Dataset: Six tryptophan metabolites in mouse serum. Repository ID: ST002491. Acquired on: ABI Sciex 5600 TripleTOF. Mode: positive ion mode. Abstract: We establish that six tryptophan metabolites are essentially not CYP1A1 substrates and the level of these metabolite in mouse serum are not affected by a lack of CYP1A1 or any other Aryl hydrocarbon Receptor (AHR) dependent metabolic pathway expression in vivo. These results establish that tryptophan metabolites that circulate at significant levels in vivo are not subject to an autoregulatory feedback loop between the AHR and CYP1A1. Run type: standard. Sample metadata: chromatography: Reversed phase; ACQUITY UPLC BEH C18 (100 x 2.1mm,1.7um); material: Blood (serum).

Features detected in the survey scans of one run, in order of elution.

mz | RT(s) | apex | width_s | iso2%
70.0126 | 52 | 1.7e2 | 7 | -
322.8718 | 52 | 1.4e2 | 14 | -
68.9820 | 52 | 1.4e2 | 43 | -
151.0357 | 52 | 1.0e2 | 40 | -
66.0180 | 52 | 8.8e1 | 26 | -
128.0190 | 52 | 7.0e1 | 12 | -
177.9471 | 55 | 1.8e2 | 19 | -
382.7869 | 55 | 1.1e2 | 29 | -
410.2810 | 57 | 1.3e2 | 62 | -
341.0922 | 57 | 9.1e1 | 24 | -
139.1119 | 57 | 8.2e1 | 21 | -
221.1524 | 57 | 8.1e1 | 12 | -
191.9380 | 60 | 2.3e2 | 12 | -
245.8969 | 60 | 1.9e2 | 21 | -
418.2497 | 60 | 1.7e2 | 19 | -
103.9560 | 60 | 1.4e2 | 12 | -
299.8605 | 60 | 1.3e2 | 19 | -
258.2514 | 62 | 2.2e2 | 29 | -
395.2655 | 62 | 2.1e2 | 33 | -
201.0737 | 62 | 2.0e2 | 14 | -
298.8758 | 62 | 1.8e2 | 19 | -
217.8601 | 62 | 1.7e2 | 12 | -
135.9445 | 62 | 1.6e2 | 26 | -
272.1544 | 62 | 1.6e2 | 10 | -
115.0767 | 62 | 1.1e2 | 31 | -
191.1058 | 62 | 1.0e2 | 29 | -
255.8343 | 62 | 8.3e1 | 24 | -
193.1225 | 62 | 4.8e1 | 17 | -
193.9201 | 64 | 1.2e2 | 12 | -
369.1961 | 64 | 8.9e1 | 43 | -
161.9715 | 64 | 5.9e1 | 26 | -
52.0051 | 67 | 8.5e1 | 26 | -
163.9392 | 67 | 4.2e1 | 17 | -
332.2114 | 69 | 1.4e2 | 36 | -
225.9123 | 69 | 1.1e2 | 29 | -
368.8065 | 69 | 7.0e1 | 17 | -
186.9801 | 69 | 6.5e1 | 14 | -
445.1213 | 71 | 1.2e2 | 36 | -
525.3615 | 71 | 7.1e1 | 12 | -
257.2474 | 74 | 5.7e2 | 57 | -
453.3064 | 74 | 2.1e2 | 69 | -
336.1285 | 74 | 1.3e2 | 14 | -
445.2764 | 74 | 9.8e1 | 21 | -
157.9667 | 74 | 8.2e1 | 17 | -
432.2661 | 74 | 7.3e1 | 21 | -
371.2061 | 76 | 2.5e2 | 21 | -
367.2693 | 76 | 2.4e2 | 24 | -
374.2209 | 76 | 1.5e2 | 31 | -
183.9621 | 76 | 1.2e2 | 14 | -
158.1531 | 76 | 1.0e2 | 69 | -
299.9015 | 79 | 1.3e2 | 21 | -
130.0115 | 81 | 3.2e2 | 14 | -
194.1181 | 81 | 2.3e2 | 12 | -
370.9429 | 81 | 1.4e2 | 12 | -
219.9505 | 81 | 1.2e2 | 14 | -
331.8530 | 81 | 1.1e2 | 12 | -
168.9541 | 81 | 9.2e1 | 17 | -
287.1450 | 81 | 6.8e1 | 36 | -
162.9735 | 83 | 1.1e3 | 14 | -
167.9543 | 83 | 8.7e2 | 12 | -
373.8884 | 83 | 3.1e2 | 12 | -
180.9455 | 83 | 2.8e2 | 14 | -
260.9559 | 83 | 2.4e2 | 12 | -
281.9006 | 83 | 2.4e2 | 14 | -
299.9617 | 83 | 1.7e2 | 10 | -
329.1585 | 83 | 1.4e2 | 14 | -
283.8983 | 83 | 1.4e2 | 17 | -
297.9641 | 83 | 1.4e2 | 10 | -
136.9556 | 83 | 1.4e2 | 12 | -
177.9491 | 83 | 1.3e2 | 14 | -
288.9204 | 83 | 1.2e2 | 21 | -
429.2476 | 83 | 1.2e2 | 52 | -
163.9553 | 83 | 1.0e2 | 12 | -
175.9465 | 83 | 8.6e1 | 12 | -
170.9146 | 83 | 8.2e1 | 12 | -
118.9240 | 83 | 7.2e1 | 12 | -
63.8026 | 83 | 7.1e1 | 12 | -
132.9624 | 83 | 7.0e1 | 17 | -
333.8490 | 83 | 6.8e1 | 12 | -
178.1241 | 83 | 6.7e1 | 19 | -
51.4760 | 83 | 5.7e1 | 10 | -
146.9957 | 86 | 5.8e2 | 19 | 21
273.9274 | 86 | 2.3e2 | 12 | -
168.9174 | 86 | 2.3e2 | 12 | -
332.8373 | 86 | 2.1e2 | 17 | -
176.9517 | 86 | 2.0e2 | 14 | -
179.9484 | 86 | 1.9e2 | 10 | -
489.3074 | 86 | 1.7e2 | 19 | -
225.9415 | 86 | 1.7e2 | 12 | -
304.8921 | 86 | 1.5e2 | 36 | -
330.8447 | 86 | 1.4e2 | 19 | -
533.3312 | 86 | 1.3e2 | 19 | -
278.8737 | 86 | 1.2e2 | 14 | -
253.9120 | 86 | 9.4e1 | 17 | -
245.0995 | 86 | 9.3e1 | 12 | -
169.9501 | 86 | 7.3e1 | 12 | -
80.9471 | 86 | 5.0e1 | 21 | -
295.8740 | 88 | 1.6e2 | 14 | -
164.9685 | 93 | 1.2e2 | 38 | -
271.2649 | 93 | 1.1e2 | 14 | -
445.2802 | 93 | 1.0e2 | 19 | -
505.3358 | 93 | 9.8e1 | 29 | -
161.9703 | 93 | 8.9e1 | 45 | -
371.3152 | 93 | 7.2e1 | 14 | -
210.9250 | 95 | 2.9e2 | 10 | -
176.9837 | 95 | 2.6e2 | 21 | -
258.8867 | 95 | 2.4e2 | 29 | -
126.9682 | 95 | 2.3e2 | 21 | -
241.8849 | 95 | 1.9e2 | 31 | -
239.2387 | 95 | 1.7e2 | 12 | -
125.9677 | 95 | 1.6e2 | 26 | -
258.2502 | 95 | 1.3e2 | 31 | -
272.8802 | 95 | 1.3e2 | 17 | -
511.3470 | 95 | 1.2e2 | 76 | -
223.0649 | 95 | 1.2e2 | 21 | -
127.9725 | 95 | 1.1e2 | 7 | -
100.9323 | 95 | 1.1e2 | 24 | -
139.9857 | 95 | 9.5e1 | 64 | -
289.2022 | 95 | 7.5e1 | 45 | -
95.0158 | 98 | 8.2e1 | 29 | -
263.8650 | 98 | 6.9e1 | 12 | -
396.2658 | 98 | 6.1e1 | 12 | -
275.8896 | 100 | 2.0e2 | 107 | -
447.2906 | 100 | 1.2e2 | 21 | -
258.1403 | 100 | 8.8e1 | 38 | -
160.9631 | 100 | 7.2e1 | 12 | -
110.0083 | 102 | 5.9e2 | 109 | -
216.1286 | 102 | 7.8e1 | 10 | -
213.9219 | 102 | 7.1e1 | 12 | -
157.9651 | 102 | 7.0e1 | 48 | -
385.2241 | 102 | 6.4e1 | 17 | -
66.0184 | 102 | 5.9e1 | 12 | -
145.9291 | 105 | 3.1e2 | 43 | -
247.8934 | 105 | 7.3e1 | 29 | -
121.0284 | 105 | 5.2e1 | 17 | -
97.0279 | 105 | 5.0e1 | 17 | -
195.9125 | 107 | 3.0e2 | 38 | -
201.0743 | 107 | 1.4e2 | 12 | -
286.2829 | 107 | 1.2e2 | 24 | -
262.8583 | 107 | 1.2e2 | 33 | -
355.1092 | 107 | 1.1e2 | 12 | -
219.8981 | 107 | 1.1e2 | 93 | -
153.0529 | 107 | 9.8e1 | 36 | -
68.9820 | 107 | 9.4e1 | 29 | -
237.8649 | 107 | 9.3e1 | 21 | -
146.9370 | 107 | 8.5e1 | 33 | -
75.0438 | 107 | 6.9e1 | 64 | -
97.9683 | 109 | 9.5e2 | 109 | -
425.3117 | 109 | 3.1e2 | 14 | -
294.8624 | 109 | 2.3e2 | 21 | -
392.8182 | 109 | 1.8e2 | 26 | -
295.8525 | 109 | 1.7e2 | 19 | -
185.0777 | 109 | 1.7e2 | 24 | -
245.0986 | 109 | 1.6e2 | 10 | -
265.8596 | 109 | 1.2e2 | 10 | -
445.2436 | 109 | 1.1e2 | 19 | -
153.1258 | 109 | 1.1e2 | 17 | -
820.8745 | 109 | 9.5e1 | 19 | -
385.2181 | 109 | 9.0e1 | 29 | -
229.1028 | 109 | 8.8e1 | 14 | -
169.0471 | 109 | 8.7e1 | 24 | -
297.0831 | 109 | 7.8e1 | 26 | -
352.2383 | 109 | 7.2e1 | 19 | -
140.9922 | 112 | 1.5e2 | 102 | -
175.9760 | 112 | 6.2e1 | 29 | -
123.0796 | 112 | 5.9e1 | 17 | -
376.8408 | 112 | 5.0e1 | 19 | -
194.1174 | 114 | 3.9e2 | 14 | -
358.1988 | 114 | 7.1e1 | 31 | -
288.9199 | 114 | 6.4e1 | 12 | -
303.8848 | 117 | 2.5e2 | 26 | -
172.9561 | 117 | 1.5e2 | 59 | -
193.9242 | 117 | 1.5e2 | 12 | -
261.1301 | 117 | 1.3e2 | 19 | -
426.3134 | 117 | 1.3e2 | 40 | -
249.1849 | 117 | 1.1e2 | 29 | -
368.2723 | 117 | 8.8e1 | 52 | -
269.0992 | 117 | 6.9e1 | 24 | -
171.1004 | 117 | 4.7e1 | 21 | -
190.9327 | 119 | 4.7e2 | 10 | -
489.3030 | 119 | 3.8e2 | 10 | -
327.1786 | 119 | 3.2e2 | 12 | -
475.2872 | 119 | 2.8e2 | 17 | -
82.9965 | 119 | 2.2e2 | 45 | -
186.9798 | 119 | 1.8e2 | 33 | -
276.1202 | 119 | 1.5e2 | 14 | -
360.2082 | 119 | 1.3e2 | 59 | -
254.8682 | 119 | 1.3e2 | 29 | -
217.8599 | 119 | 1.3e2 | 19 | -
191.9363 | 119 | 1.3e2 | 50 | -
256.8904 | 119 | 1.1e2 | 12 | -
284.8342 | 119 | 1.1e2 | 55 | -
345.1877 | 119 | 1.0e2 | 67 | -
123.0432 | 119 | 1.0e2 | 67 | -
484.3524 | 119 | 9.9e1 | 17 | -
253.8368 | 119 | 9.0e1 | 40 | -
91.0539 | 119 | 7.5e1 | 40 | -
388.2407 | 119 | 6.7e1 | 19 | -
53.9390 | 119 | 5.5e1 | 29 | -
223.9065 | 119 | 5.4e1 | 12 | -
